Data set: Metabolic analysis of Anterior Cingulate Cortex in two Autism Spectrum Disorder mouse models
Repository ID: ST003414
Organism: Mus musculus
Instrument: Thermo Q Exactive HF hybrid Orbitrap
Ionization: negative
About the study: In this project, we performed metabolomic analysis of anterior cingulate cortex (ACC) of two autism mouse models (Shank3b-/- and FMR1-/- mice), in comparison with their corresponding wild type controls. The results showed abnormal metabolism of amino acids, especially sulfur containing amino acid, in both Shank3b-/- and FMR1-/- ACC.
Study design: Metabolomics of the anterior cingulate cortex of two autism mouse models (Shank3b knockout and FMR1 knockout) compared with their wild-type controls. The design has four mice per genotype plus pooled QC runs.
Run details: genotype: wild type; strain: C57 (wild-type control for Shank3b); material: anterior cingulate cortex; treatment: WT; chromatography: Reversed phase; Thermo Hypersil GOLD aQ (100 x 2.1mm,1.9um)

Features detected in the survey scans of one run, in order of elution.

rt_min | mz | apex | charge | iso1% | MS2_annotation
14.53 | 649.434 | 3.8e7 | 1 | 46 |
14.53 | 283.244 | 1.7e7 | 1 | 20 |
14.53 | 381.232 | 1.5e7 | 1 | 19 |
14.53 | 655.475 | 1.3e7 | 1 | 61 |
14.53 | 433.258 | 1.2e7 | 1 | 24 |
14.53 | 602.348 | 8.9e6 | 1 | 29 |
14.53 | 663.450 | 5.4e6 | 1 | 45 |
14.53 | 432.262 | 4.7e6 | - | - |
14.53 | 427.159 | 3.9e6 | 1 | 34 |
14.53 | 677.457 | 3.8e6 | 1 | 45 |
14.53 | 409.236 | 3.8e6 | 1 | 33 |
14.53 | 693.442 | 3.5e6 | 1 | 50 |
14.53 | 870.568 | 3.3e6 | 1 | 43 |
14.53 | 483.274 | 2.9e6 | 1 | 23 |
14.53 | 329.302 | 1.8e6 | - | - |
14.53 | 503.196 | 1.6e6 | - | - |
14.53 | 504.195 | 1.5e6 | - | - |
14.54 | 329.032 | 1.8e6 | - | - |
14.56 | 631.475 | 8.6e6 | 1 | 45 |
14.56 | 303.335 | 7.4e6 | - | - |
14.56 | 653.458 | 3.2e6 | 1 | 53 |
14.56 | 241.218 | 4.0e7 | 1 | 15 |
14.56 | 485.284 | 1.9e7 | 1 | 31 |
14.56 | 305.074 | 2.2e6 | - | - |
14.56 | 846.567 | 1.8e6 | 1 | 61 |
14.58 | 717.426 | 1.3e6 | - | - |
14.58 | 408.262 | 6.2e6 | - | - |
14.58 | 403.159 | 5.9e6 | 1 | 33 |
14.58 | 259.243 | 4.8e6 | 1 | 19 |
14.58 | 305.084 | 3.1e6 | - | - |
14.58 | 304.838 | 2.3e6 | 2 | 33 |
14.58 | 668.444 | 1.3e6 | - | - |
14.58 | 526.295 | 1.3e6 | - | - |
14.60 | 303.233 | 3.6e9 | 1 | 22 |
14.60 | 625.434 | 9.2e7 | 1 | 45 | C35H61O9-
14.60 | 607.475 | 3.2e7 | 1 | 46 |
14.60 | 409.258 | 1.1e7 | 1 | 26 |
14.60 | 639.450 | 1.0e7 | 1 | 54 |
14.60 | 425.259 | 9.7e6 | 1 | 23 |
14.60 | 629.458 | 9.4e6 | 1 | 39 |
14.60 | 968.634 | 2.7e6 | 1 | 85 |
14.60 | 851.647 | 2.1e6 | 1 | 71 |
14.60 | 480.194 | 2.1e6 | 1 | 45 |
14.60 | 479.196 | 1.9e6 | - | - |
14.60 | 723.417 | 1.6e6 | - | - |
14.60 | 929.623 | 1.5e6 | 1 | 85 |
14.60 | 724.416 | 1.5e6 | 1 | 60 |
14.61 | 385.236 | 5.7e6 | 1 | 26 |
14.61 | 669.442 | 5.6e6 | 1 | 48 |
14.61 | 388.254 | 4.1e6 | 1 | 24 |
14.61 | 302.287 | 1.6e6 | - | - |
14.61 | 591.464 | 1.3e6 | 1 | 37 |
14.62 | 597.306 | 8.5e6 | 1 | 28 | LPI 18:1, C27H51O12P [M-H]-
14.62 | 299.259 | 3.9e6 | - | - |
14.62 | 301.397 | 1.6e6 | - | - |
14.62 | 683.458 | 1.5e6 | 1 | 65 |
14.62 | 301.410 | 1.4e6 | - | - |
14.62 | 223.029 | 1.3e6 | - | - |
14.63 | 798.568 | 2.2e6 | 1 | 61 |
14.63 | 605.457 | 1.8e6 | 1 | 32 |
14.63 | 279.233 | 6.4e8 | 1 | 20 |
14.63 | 469.285 | 5.9e6 | 1 | 27 |
14.63 | 616.452 | 1.6e6 | - | - |
14.64 | 601.434 | 2.1e7 | 1 | 42 |
14.64 | 615.449 | 2.3e6 | - | - |
14.64 | 385.258 | 2.2e6 | - | - |
14.64 | 361.237 | 1.7e6 | - | - |
14.65 | 509.290 | 6.7e6 | 1 | 24 |
14.65 | 522.285 | 6.5e6 | 1 | 27 | C24H45NO9P-
14.65 | 419.228 | 1.6e6 | 1 | 25 |
14.67 | 379.216 | 3.8e6 | 1 | 27 |
14.67 | 513.311 | 2.5e6 | - | - |
14.67 | 301.218 | 1.6e6 | - | - |
14.67 | 557.338 | 1.4e6 | - | - |
14.69 | 381.214 | 1.6e8 | 1 | 24 |
14.69 | 321.193 | 4.4e7 | 1 | 16 |
14.69 | 335.209 | 2.1e7 | 1 | 17 |
14.69 | 413.186 | 3.8e6 | 1 | 26 |
14.69 | 365.200 | 3.4e6 | 1 | 21 |
14.69 | 866.594 | 2.9e6 | - | - | PC 38:5, C46H82NO8P [M+CH3COO]-
14.69 | 393.232 | 2.4e6 | 1 | 23 |
14.69 | 427.202 | 2.2e6 | 1 | 26 |
14.69 | 123.012 | 2.1e6 | - | - | C3H7O3S-
14.70 | 115.921 | 3.1e7 | - | - |
14.70 | 452.280 | 1.4e7 | 1 | 25 |
14.70 | 278.249 | 3.5e6 | - | - |
14.70 | 116.921 | 3.4e6 | - | - |
14.70 | 100.934 | 3.3e6 | - | - |
14.70 | 421.119 | 2.8e6 | 1 | 32 |
14.70 | 589.434 | 2.1e6 | 1 | 42 |
14.70 | 572.301 | 1.7e6 | 1 | 36 | C28H47NO9P-
14.70 | 113.927 | 1.3e6 | - | - |
14.70 | 461.292 | 1.3e6 | 1 | 33 |
14.70 | 108.997 | 1.2e6 | - | - |
14.72 | 267.234 | 4.9e7 | 1 | 16 |
14.72 | 329.249 | 3.9e7 | 1 | 24 |
14.72 | 321.210 | 1.3e7 | 1 | 18 |
14.72 | 670.396 | 1.8e6 | 1 | 41 |
14.73 | 473.284 | 1.0e7 | 1 | 29 | C28H42O4P-
14.73 | 684.411 | 1.7e6 | - | - |
14.73 | 867.598 | 1.6e6 | 1 | 37 |
14.76 | 580.363 | 4.8e6 | 1 | 29 | C28H55NO9P-
14.76 | 816.578 | 1.9e6 | 1 | 51 | PC 34:2, C42H80NO8P [M+CH3COO]-
14.78 | 554.347 | 7.7e7 | 1 | 29 |
14.78 | 480.311 | 6.1e6 | 1 | 24 |
14.78 | 299.260 | 3.7e6 | - | - | C18H35O3-
14.78 | 409.236 | 3.1e6 | 1 | 18 |
14.78 | 570.342 | 1.9e6 | 1 | 26 |
14.78 | 540.332 | 1.7e6 | 1 | 37 |
14.79 | 577.434 | 4.4e6 | 1 | 43 |
14.81 | 750.568 | 1.9e7 | 1 | 47 |
14.81 | 256.472 | 2.1e6 | - | - |
14.81 | 338.240 | 1.3e6 | - | - |
14.81 | 800.583 | 1.3e6 | 1 | 52 |
14.81 | 305.249 | 1.3e8 | 1 | 21 |
14.81 | 478.295 | 1.7e7 | 1 | 27 |
14.81 | 360.262 | 3.0e6 | - | - |
14.81 | 543.464 | 2.7e6 | - | - |
14.81 | 254.003 | 2.2e6 | - | - |
14.81 | 256.654 | 1.9e6 | - | - |
14.82 | 317.251 | 8.7e6 | 1 | 17 |
14.82 | 361.258 | 6.4e6 | 1 | 18 |
14.82 | 256.160 | 4.4e6 | 2 | 43 |
14.83 | 255.233 | 2.8e9 | 1 | 17 |
14.83 | 511.474 | 1.2e7 | 1 | 34 |
14.83 | 533.456 | 5.5e6 | 1 | 37 | C32H62NaO4-
14.83 | 803.647 | 3.0e6 | 1 | 58 |
14.83 | 254.008 | 1.3e6 | - | - |
14.83 | 591.450 | 2.1e7 | 1 | 40 |
14.83 | 337.237 | 5.9e6 | - | - |
14.83 | 316.255 | 2.0e6 | - | - |
14.83 | 309.242 | 1.4e6 | - | - |
14.83 | 649.474 | 1.3e6 | 1 | 59 |
14.84 | 253.815 | 2.4e6 | - | - |
14.84 | 431.196 | 2.3e6 | - | - |
14.84 | 432.194 | 2.1e6 | 1 | 43 |
14.84 | 824.635 | 1.5e6 | 1 | 74 |
14.84 | 628.415 | 1.4e6 | 1 | 58 |
14.84 | 823.635 | 1.3e6 | - | - |
14.85 | 528.311 | 5.7e6 | 1 | 36 |
14.85 | 253.824 | 1.8e6 | - | - |
14.86 | 918.986 | 1.4e6 | - | - |
14.87 | 776.584 | 1.9e6 | 1 | 45 |
14.90 | 436.284 | 3.7e6 | 1 | 22 | C21H43NO6P-
14.90 | 435.253 | 1.6e6 | 1 | 26 |
14.91 | 580.363 | 2.8e7 | 1 | 33 | C28H55NO9P-
14.91 | 355.265 | 8.3e6 | 1 | 29 |
14.91 | 917.481 | 6.8e6 | 2 | 84 |
14.91 | 281.169 | 6.4e6 | - | - |
14.91 | 365.237 | 4.3e6 | 1 | 21 | C18H37O5S-
14.91 | 506.326 | 1.8e6 | 1 | 27 |
14.91 | 729.385 | 1.6e6 | 1 | 46 |
14.93 | 802.599 | 7.2e6 | 1 | 49 |
14.93 | 386.277 | 3.2e6 | - | - |
14.93 | 569.480 | 2.1e6 | 1 | 55 |
14.94 | 387.273 | 6.2e6 | 1 | 25 |
14.94 | 343.267 | 4.5e6 | 1 | 17 |
14.94 | 282.682 | 2.9e6 | - | - |
14.94 | 279.826 | 2.8e6 | - | - |
14.94 | 829.662 | 2.6e6 | 1 | 72 |
14.94 | 302.293 | 1.8e6 | - | - |
14.94 | 458.210 | 1.4e6 | - | - |
14.94 | 675.490 | 1.3e6 | - | - |
14.95 | 281.249 | 2.5e9 | 1 | 20 |
14.95 | 617.465 | 2.0e7 | 1 | 47 |
14.95 | 563.506 | 1.6e7 | 1 | 35 | C36H67O4-
14.95 | 363.253 | 5.2e6 | 1 | 23 |
14.95 | 282.894 | 2.2e6 | - | - |
14.95 | 457.212 | 2.0e6 | - | - |
14.95 | 603.450 | 2.0e6 | 1 | 43 |
14.95 | 279.618 | 1.6e6 | - | - |
14.96 | 395.230 | 2.5e7 | 1 | 23 |
14.96 | 599.322 | 1.7e7 | 1 | 31 | LPI 18:0, C27H53O12P [M-H]-
14.96 | 585.488 | 5.7e6 | 1 | 41 | C36H66NaO4-
14.96 | 640.349 | 3.5e6 | 1 | 34 |
14.96 | 902.682 | 1.4e6 | 1 | 73 |
14.96 | 279.608 | 1.3e6 | - | - |
14.98 | 381.175 | 1.4e7 | 1 | 25 |
14.98 | 389.292 | 3.5e6 | 1 | 20 |
14.99 | 415.266 | 4.3e6 | 1 | 23 |
14.99 | 455.193 | 3.9e6 | 1 | 32 |
14.99 | 414.270 | 3.3e6 | - | - |
14.99 | 390.269 | 2.0e6 | - | - |
14.99 | 305.049 | 1.3e6 | - | - |
15.00 | 331.265 | 1.5e8 | 1 | 24 | C22H35O2-
15.00 | 217.035 | 1.0e7 | - | - |
15.00 | 429.196 | 5.9e6 | 1 | 33 |
15.00 | 263.035 | 4.0e6 | - | - |
15.00 | 232.047 | 2.8e6 | - | - |
15.00 | 443.281 | 2.7e6 | 1 | 32 |
15.00 | 216.039 | 2.4e6 | - | - |
15.00 | 142.925 | 2.2e6 | - | - |
15.00 | 442.284 | 2.1e6 | - | - |
15.00 | 435.134 | 2.1e6 | 1 | 37 |
15.00 | 465.282 | 1.7e6 | - | - |
15.00 | 380.191 | 1.5e6 | - | - |
15.00 | 231.051 | 1.3e6 | - | - |
15.01 | 218.032 | 2.3e7 | - | - |
15.01 | 219.028 | 1.8e7 | - | - |
15.01 | 280.265 | 1.5e7 | - | - |
